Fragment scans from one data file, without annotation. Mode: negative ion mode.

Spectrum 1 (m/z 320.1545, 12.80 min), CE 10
# ProductMz	Rel. Int.
174.9561	301
251.9923	55
276.8967	108
320.1540	9999

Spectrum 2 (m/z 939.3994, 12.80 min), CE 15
# ProductMz	Rel. Int.
427.2188	9999
511.1712	487

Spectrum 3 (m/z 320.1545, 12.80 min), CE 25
# ProductMz	Rel. Int.
120.0124	120
128.0347	52
146.9611	97
157.0869	99
174.9561	244
184.0046	64
191.0747	166
199.0975	67
320.1539	9999

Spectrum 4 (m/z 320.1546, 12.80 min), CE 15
# ProductMz	Rel. Int.
120.0123	81
128.0350	57
174.9560	411
191.0748	110
199.0978	76
251.9923	71
320.1539	9999

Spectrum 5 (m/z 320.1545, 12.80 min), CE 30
# ProductMz	Rel. Int.
106.9805	73
120.0125	108
124.0072	144
146.9611	161
155.1076	68
157.0869	153
174.9560	187
191.0747	118
232.0063	64
320.1539	9999

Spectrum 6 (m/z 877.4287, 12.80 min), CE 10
# ProductMz	Rel. Int.
427.2185	9999

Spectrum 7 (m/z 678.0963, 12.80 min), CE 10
# ProductMz	Rel. Int.
216.9800	494
277.0011	113
678.0949	9999

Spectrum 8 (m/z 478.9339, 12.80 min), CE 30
# ProductMz	Rel. Int.
96.9588	378
113.0232	699
137.0233	4218
172.9903	555
212.9825	241
216.9803	9999
217.9837	393
238.9624	4089
318.9190	313
398.9768	651

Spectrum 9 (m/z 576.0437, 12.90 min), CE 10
# ProductMz	Rel. Int.
137.0237	118
216.9806	9999
217.9841	456
238.9626	153
358.0542	274
400.0106	183
438.0110	236
496.0858	1026
497.0894	158
576.0428	5576

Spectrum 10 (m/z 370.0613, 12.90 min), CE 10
# ProductMz	Rel. Int.
113.0242	118
175.0247	111
290.1037	548
370.0605	9999

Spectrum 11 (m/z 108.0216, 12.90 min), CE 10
# ProductMz	Rel. Int.
80.0266	66
108.0215	9999

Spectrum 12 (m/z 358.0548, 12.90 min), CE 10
# ProductMz	Rel. Int.
113.0238	113
175.0243	95
358.0544	9999

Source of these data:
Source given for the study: Homo sapiens
Project: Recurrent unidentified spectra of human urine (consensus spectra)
